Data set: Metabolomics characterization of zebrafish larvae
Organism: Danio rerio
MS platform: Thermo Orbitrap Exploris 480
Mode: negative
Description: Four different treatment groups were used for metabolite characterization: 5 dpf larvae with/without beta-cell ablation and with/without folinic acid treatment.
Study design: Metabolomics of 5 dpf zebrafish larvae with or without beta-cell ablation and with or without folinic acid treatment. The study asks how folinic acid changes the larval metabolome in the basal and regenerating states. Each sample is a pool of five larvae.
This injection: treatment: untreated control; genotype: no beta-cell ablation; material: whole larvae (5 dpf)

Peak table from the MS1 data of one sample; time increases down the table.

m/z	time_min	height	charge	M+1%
731.301	7.88	6.3e5	-	-
781.293	7.88	2.8e5	1	12
755.307	7.88	2.6e5	1	13
730.298	7.88	2.0e5	-	-
780.791	7.88	1.7e5	1	16
94.981	7.88	1.5e5	-	-
722.798	7.88	8.0e4	2	138
90.649	7.88	7.2e4	-	-
753.304	7.88	6.9e4	-	-
838.842	7.89	4.2e5	2	141
439.085	7.89	3.4e5	1	18
365.051	7.89	3.2e5	1	14
753.806	7.89	1.2e5	2	86
196.895	7.89	1.1e5	-	-
158.939	7.89	1.1e5	-	-
806.332	7.89	8.4e4	-	-
843.844	7.89	7.0e4	-	-
814.334	7.90	6.8e5	-	-
845.850	7.90	6.3e5	2	151
864.828	7.90	5.9e5	2	147
119.035	7.90	4.0e5	-	-
401.130	7.90	3.7e5	1	15
864.326	7.90	3.2e5	-	-
845.348	7.90	3.2e5	-	-
813.331	7.90	2.3e5	2	149
90.706	7.90	2.3e5	-	-
341.109	7.90	2.0e5	-	-
161.046	7.90	2.0e5	-	-
863.825	7.90	1.9e5	-	-
806.834	7.90	1.8e5	2	124
252.988	7.90	1.8e5	-	-
384.115	7.90	1.7e5	-	-
90.650	7.90	1.5e5	-	-
837.340	7.90	1.4e5	2	151
387.115	7.90	1.4e5	1	23
458.225	7.90	1.3e5	1	15
868.362	7.90	1.3e5	2	66
176.949	7.90	1.3e5	-	-
844.345	7.90	1.2e5	2	149
863.322	7.90	1.0e5	-	-
889.301	7.90	9.4e4	-	-
812.829	7.90	9.2e4	-	-
90.594	7.90	7.5e4	-	-
857.342	7.90	7.4e4	-	-
496.178	7.90	6.7e4	-	-
182.085	7.90	6.6e4	-	-
361.037	7.90	6.5e4	-	-
156.997	7.91	2.3e5	-	-
96.976	7.91	1.3e5	-	-
893.373	7.91	1.0e5	2	133
836.837	7.91	7.4e4	-	-
254.983	7.92	6.5e4	-	-
888.297	7.93	1.7e5	3	117
711.233	7.93	1.5e5	2	52
367.047	7.93	1.3e5	-	-
810.746	7.93	8.9e4	2	57
784.760	7.93	8.7e4	2	62
791.768	7.93	7.9e4	2	80
137.036	7.93	7.8e4	-	-
854.615	7.93	7.6e4	-	-
856.839	7.93	6.9e4	-	-
371.194	7.93	6.8e4	-	-
78.959	7.95	4.6e5	-	-
761.757	7.95	3.7e5	2	79
357.178	7.95	3.5e5	1	17
252.039	7.95	3.3e5	-	-
451.126	7.95	2.7e5	-	-
88.988	7.95	2.5e5	-	-
179.038	7.95	2.2e5	-	-
174.954	7.95	1.4e5	-	-
318.169	7.95	1.4e5	-	-
361.173	7.95	7.0e4	-	-
353.149	7.96	2.7e5	-	-
302.147	7.96	2.3e5	-	-
413.170	7.96	2.0e5	-	-
277.033	7.96	1.8e5	-	-
399.155	7.96	1.0e5	-	-
215.033	7.96	9.4e4	-	-
508.218	7.96	7.3e4	-	-
225.061	7.97	4.7e5	1	9
897.367	7.97	1.2e5	2	128
229.094	7.97	1.0e5	-	-
268.086	7.97	7.3e4	-	-
278.113	7.97	6.6e4	-	-
898.370	7.98	3.0e5	2	170
236.078	7.98	7.0e4	-	-
288.169	7.99	2.6e5	-	-
120.032	7.99	2.3e5	-	-
112.986	7.99	2.1e5	-	-
124.002	8.00	2.1e5	-	-
288.131	8.01	5.4e5	1	11
78.959	8.01	4.2e5	-	-
842.783	8.03	1.3e5	2	67
140.986	8.05	2.6e5	-	-
120.032	8.05	2.4e5	-	-
286.189	8.05	2.2e5	-	-
227.044	8.07	6.4e4	-	-
266.088	8.09	1.0e5	1	23
485.161	8.09	1.0e5	-	-
274.021	8.09	9.4e4	-	-
338.126	8.09	7.8e4	-	-
228.144	8.11	8.2e4	-	-
258.182	8.12	3.9e5	-	-
239.115	8.13	2.4e5	1	13
274.177	8.14	6.5e4	-	-
222.135	8.15	7.2e5	1	11
208.119	8.15	3.1e5	1	8
205.119	8.15	2.6e5	1	13
188.104	8.15	1.5e5	-	-
119.017	8.15	1.0e5	-	-
119.035	8.16	4.0e5	-	-
309.132	8.16	1.5e5	-	-
191.104	8.16	9.1e4	-	-
259.141	8.16	6.8e4	-	-
124.002	8.17	3.2e5	-	-
348.196	8.19	7.8e4	-	-
271.999	8.19	7.5e4	-	-
244.093	8.21	5.1e5	-	-
78.959	8.21	3.1e5	-	-
204.059	8.21	2.2e5	-	-
243.042	8.21	2.1e5	1	10
267.079	8.21	1.9e5	-	-
235.076	8.21	1.3e5	1	14
319.037	8.21	1.3e5	-	-
111.009	8.21	1.3e5	-	-
343.074	8.21	1.2e5	-	-
243.090	8.21	9.1e4	-	-
301.205	8.21	8.2e4	-	-
337.001	8.21	7.3e4	-	-
324.160	8.21	6.4e4	-	-
197.102	8.22	5.3e5	-	-
247.093	8.22	1.4e5	-	-
197.109	8.22	1.1e5	-	-
196.099	8.22	9.9e4	-	-
296.083	8.23	1.8e5	-	-
96.976	8.23	7.3e4	-	-
220.088	8.24	3.0e5	-	-
132.030	8.24	8.7e4	-	-
318.065	8.24	7.0e4	-	-
246.146	8.24	6.5e4	-	-
119.035	8.25	3.6e5	-	-
147.959	8.27	1.2e5	-	-
112.986	8.28	2.7e5	-	-
120.032	8.28	2.2e5	-	-
272.173	8.28	1.4e5	1	16
171.030	8.28	7.3e4	-	-
195.051	8.29	6.5e5	1	8
270.003	8.29	1.7e5	-	-
99.009	8.29	6.7e4	-	-
126.965	8.30	3.2e5	-	-
226.996	8.30	6.6e4	-	-
116.929	8.32	3.2e5	-	-
689.295	8.33	1.1e5	-	-
260.136	8.35	1.6e5	-	-
124.002	8.37	4.4e5	-	-
232.130	8.37	1.2e5	1	11
426.247	8.37	7.9e4	1	23
88.004	8.38	1.6e5	-	-
119.035	8.39	3.2e5	-	-
273.157	8.39	8.7e4	-	-
120.032	8.40	1.9e5	-	-
78.959	8.42	2.4e5	-	-
201.026	8.43	4.3e5	-	-
119.035	8.43	4.0e5	-	-
244.167	8.43	1.5e5	1	13
187.010	8.43	1.2e5	-	-
164.957	8.43	7.0e4	-	-
112.986	8.44	2.9e5	-	-
94.981	8.44	1.7e5	-	-
96.976	8.44	6.9e4	-	-
178.973	8.46	1.9e5	-	-
176.044	8.48	7.3e4	-	-
85.004	8.49	6.4e5	-	-
274.152	8.49	2.9e5	1	10
236.065	8.51	1.1e5	-	-
124.002	8.52	4.9e5	-	-
596.253	8.53	6.8e4	-	-
112.986	8.55	2.7e5	-	-
120.032	8.56	1.9e5	-	-
244.142	8.56	1.1e5	-	-
202.987	8.57	1.1e5	-	-
710.300	8.58	7.2e4	-	-
680.290	8.59	2.0e5	-	-
223.020	8.59	8.9e4	-	-
246.146	8.62	2.6e5	1	16
156.001	8.62	9.5e4	-	-
679.788	8.63	1.4e5	1	13
260.136	8.63	8.9e4	-	-
112.986	8.64	2.8e5	-	-
120.032	8.64	2.2e5	-	-
764.326	8.65	2.4e5	-	-
794.336	8.65	9.4e4	-	-
124.002	8.68	5.1e5	-	-
112.986	8.68	2.9e5	-	-
88.004	8.68	1.4e5	-	-
763.825	8.69	1.4e5	-	-
216.135	8.69	1.0e5	-	-
99.006	8.69	9.2e4	-	-
287.147	8.69	8.8e4	-	-
273.157	8.71	7.8e4	-	-
847.861	8.72	8.7e4	2	144
112.986	8.73	2.8e5	-	-
232.130	8.73	1.4e5	-	-
242.151	8.73	1.1e5	1	16
119.035	8.75	4.1e5	-	-
109.986	8.76	1.1e5	-	-
120.032	8.78	2.0e5	-	-
259.141	8.79	9.1e4	-	-
142.020	8.79	8.6e4	-	-
112.986	8.81	2.9e5	-	-
124.002	8.82	5.5e5	-	-
227.005	8.82	7.6e4	-	-
85.004	8.83	6.0e5	-	-
88.004	8.84	1.6e5	-	-
217.003	8.85	3.6e5	-	-
232.979	8.85	1.4e5	-	-
236.992	8.85	6.5e4	-	-
236.953	8.89	8.5e4	-	-
173.958	8.89	7.7e4	-	-
124.002	8.90	4.5e5	-	-
239.871	8.91	8.2e4	-	-
85.004	8.93	5.1e5	1	3
120.032	8.93	2.5e5	-	-
237.871	8.93	1.2e5	-	-
208.935	8.93	1.0e5	-	-
162.893	8.94	1.3e5	-	-
195.906	8.94	1.2e5	1	10
240.871	8.95	1.8e5	-	-
238.870	8.95	1.3e5	-	-
234.872	8.95	1.1e5	-	-
272.883	8.95	1.1e5	-	-
154.947	8.95	9.7e4	-	-
232.925	8.95	8.6e4	-	-
236.870	8.95	7.7e4	-	-
242.873	8.95	7.3e4	-	-
127.001	8.96	5.7e5	-	-
116.929	8.96	3.1e5	-	-
196.994	8.96	1.6e5	-	-
166.984	8.96	1.4e5	-	-
156.895	8.96	7.6e4	-	-
78.959	8.97	1.5e5	-	-
160.893	8.97	9.2e4	-	-
93.009	8.99	7.7e4	-	-
124.002	9.00	3.8e5	-	-
112.986	9.00	2.8e5	-	-
216.135	9.00	2.3e5	1	10
244.142	9.01	1.7e5	1	7
180.931	9.01	9.9e4	-	-
134.047	9.02	1.3e5	-	-
194.947	9.05	4.3e5	-	-
316.864	9.05	7.7e4	-	-
185.043	9.05	6.7e4	-	-
201.017	9.06	7.2e5	1	9
252.039	9.06	2.2e5	-	-
294.903	9.06	1.6e5	-	-
224.978	9.06	1.4e5	-	-
396.893	9.06	9.6e4	-	-
289.995	9.06	8.4e4	-	-
330.879	9.07	2.5e5	-	-
296.919	9.07	2.4e5	-	-
428.856	9.07	2.4e5	-	-
490.857	9.07	1.5e5	-	-
298.994	9.07	1.0e5	-	-
392.937	9.07	7.0e4	-	-
281.987	9.07	6.4e4	-	-
672.795	9.08	2.1e5	1	28
492.873	9.08	1.9e5	-	-
338.969	9.08	1.7e5	-	-
292.924	9.08	1.6e5	-	-
87.009	9.08	6.9e4	-	-
93.021	9.09	1.3e5	-	-
816.797	9.09	8.8e4	-	-
242.950	9.10	4.4e5	-	-
226.937	9.10	2.4e5	-	-
770.773	9.10	2.1e5	-	-
144.979	9.10	1.7e5	-	-
718.820	9.10	1.6e5	-	-
319.956	9.10	1.1e5	-	-
438.886	9.10	7.6e4	-	-
410.909	9.11	3.2e5	-	-
630.901	9.11	2.2e5	-	-
241.948	9.11	1.5e5	-	-
574.819	9.11	1.4e5	-	-
145.969	9.11	1.2e5	-	-
715.820	9.11	1.0e5	-	-
298.917	9.11	7.9e4	-	-
434.948	9.12	7.0e5	-	-
419.891	9.12	6.4e5	-	-
122.960	9.12	5.2e5	-	-
506.888	9.12	5.1e5	-	-
532.925	9.12	4.4e5	-	-
339.923	9.12	3.1e5	-	-
588.834	9.12	2.8e5	-	-
326.912	9.12	2.7e5	-	-
729.836	9.12	2.7e5	-	-
440.903	9.12	2.4e5	-	-
323.912	9.12	2.2e5	-	-
786.786	9.12	2.1e5	-	-
884.761	9.12	1.7e5	-	-
342.925	9.12	1.7e5	-	-
728.878	9.12	1.7e5	-	-
239.951	9.12	1.5e5	-	-
674.794	9.12	1.4e5	-	-
519.866	9.12	1.4e5	-	-
526.833	9.12	1.3e5	-	-
616.886	9.12	1.1e5	-	-
584.865	9.12	7.7e4	-	-
552.897	9.14	7.3e5	1	15
141.974	9.14	6.7e5	-	-
650.875	9.14	5.8e5	1	17
828.814	9.14	5.7e5	-	-
356.940	9.14	5.6e5	-	-
533.882	9.14	5.6e5	-	-
618.844	9.14	5.2e5	1	38
727.838	9.14	5.0e5	-	-
517.868	9.14	4.7e5	-	-
825.814	9.14	4.7e5	-	-
686.811	9.14	4.4e5	-	-
615.845	9.14	3.3e5	-	-
522.866	9.14	3.0e5	-	-
716.822	9.14	3.0e5	-	-
538.880	9.14	2.9e5	-	-
508.887	9.14	2.8e5	-	-
827.813	9.14	2.6e5	-	-
318.914	9.14	2.6e5	-	-
811.796	9.14	2.5e5	-	-
882.764	9.14	2.3e5	-	-
636.858	9.14	2.2e5	-	-
71.876	9.14	2.2e5	-	-
494.951	9.14	2.0e5	-	-
521.867	9.14	1.5e5	-	-
606.862	9.14	1.4e5	-	-
617.844	9.14	1.4e5	-	-
408.875	9.14	1.3e5	-	-
772.771	9.14	1.3e5	-	-
353.934	9.14	1.2e5	-	-
88.237	9.14	1.0e5	-	-
126.955	9.14	1.0e5	-	-
325.908	9.14	1.0e5	-	-
72.098	9.14	1.0e5	-	-
70.318	9.14	9.8e4	-	-
423.888	9.14	9.6e4	-	-
396.971	9.14	9.6e4	-	-
877.303	9.14	8.6e4	-	-
241.956	9.15	1.7e5	-	-
713.822	9.15	1.7e5	-	-
127.958	9.15	1.5e5	-	-
813.797	9.15	1.2e5	-	-
240.944	9.15	1.0e5	-	-
870.746	9.15	8.9e4	-	-
424.889	9.16	3.7e5	-	-
421.889	9.16	1.9e5	-	-
734.834	9.16	1.4e5	-	-
310.898	9.16	1.1e5	-	-
604.830	9.16	9.8e4	-	-
93.009	9.16	8.5e4	-	-
143.978	9.17	6.5e5	-	-
631.859	9.17	4.1e5	-	-
830.812	9.17	4.0e5	1	35
748.849	9.17	3.5e5	-	-
688.809	9.17	3.0e5	-	-
452.902	9.17	2.5e5	-	-
620.843	9.17	2.4e5	-	-
439.907	9.17	2.2e5	-	-
846.827	9.17	2.2e5	-	-
814.799	9.17	2.2e5	-	-
312.933	9.17	2.1e5	-	-
532.887	9.17	2.1e5	-	-
604.865	9.17	1.7e5	-	-
450.963	9.17	1.7e5	-	-
97.978	9.17	1.4e5	-	-
156.943	9.17	1.3e5	-	-
687.813	9.17	1.3e5	-	-
451.905	9.17	1.2e5	-	-
130.958	9.17	1.2e5	-	-
730.876	9.17	1.1e5	-	-
728.839	9.17	1.0e5	-	-
455.922	9.17	9.6e4	-	-
135.042	9.17	9.5e4	-	-
878.301	9.17	7.8e4	-	-
226.178	9.17	7.7e4	-	-
82.762	9.17	7.5e4	-	-
784.787	9.18	4.0e5	1	28
140.979	9.18	3.2e5	-	-
829.815	9.18	2.6e5	-	-
630.866	9.18	1.6e5	-	-
258.964	9.18	1.3e5	-	-
147.019	9.18	1.3e5	-	-
632.895	9.18	1.2e5	-	-
160.993	9.18	1.2e5	-	-
74.025	9.18	1.1e5	-	-
819.806	9.18	9.4e4	-	-
494.871	9.18	9.3e4	-	-
883.767	9.18	7.9e4	-	-
520.868	9.19	6.8e5	-	-
119.035	9.19	5.2e5	-	-
129.955	9.19	2.4e5	-	-
506.853	9.19	9.2e4	-	-
120.032	9.20	3.7e5	-	-
157.004	9.20	2.5e5	-	-
